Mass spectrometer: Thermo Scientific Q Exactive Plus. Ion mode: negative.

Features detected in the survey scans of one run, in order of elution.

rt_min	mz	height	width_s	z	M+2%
9.07	580.2249	8.9e4	3	1	-
9.08	288.6200	1.8e5	9	2	-
9.08	413.0881	8.9e4	4	1	-
9.09	1131.6614	3.0e5	3	1	19
9.09	357.1017	1.7e5	3	1	-
9.09	927.5557	1.1e5	3	1	15
9.11	701.3692	6.3e5	3	1	10
9.11	255.1142	1.6e5	3	1	-
9.11	340.2132	1.0e5	3	1	-
9.13	577.2141	1.1e5	8	1	-
9.14	530.2796	2.3e5	3	1	-
9.15	487.2373	2.2e5	3	1	-
9.15	360.1853	1.5e5	3	1	-
9.16	146.9661	6.7e5	6	-	-
9.16	501.2526	5.2e5	3	2	-
9.16	660.3425	1.9e5	3	1	9
9.16	317.1145	1.1e5	3	1	-
9.16	345.2284	1.3e5	3	1	-
9.16	365.1970	1.2e5	4	1	-
9.16	505.2659	1.1e5	3	1	-
9.17	471.2415	1.4e5	3	2	-
9.17	541.2662	1.1e5	3	1	-
9.18	267.1241	2.7e5	4	1	-
9.18	443.1747	1.3e5	3	1	-
9.19	514.2846	7.3e5	3	1	4
9.19	146.9660	6.7e5	5	-	-
9.19	466.2924	3.8e5	4	1	5
9.19	1175.6878	2.2e5	3	1	24
9.19	364.1607	1.7e5	3	2	-
9.19	803.3582	9.0e4	3	1	-
9.20	561.2553	4.6e5	3	1	6
9.20	398.1645	3.2e5	4	1	5
9.20	316.0464	1.5e5	4	1	-
9.20	321.0382	1.2e5	4	1	-
9.20	507.1087	1.1e5	3	1	-
9.20	338.0673	1.1e5	4	1	-
9.21	751.3430	7.5e5	3	2	-
9.22	539.2501	3.1e5	3	1	-
9.22	971.5654	1.6e5	3	1	-
9.23	483.2368	6.9e5	12	1	-
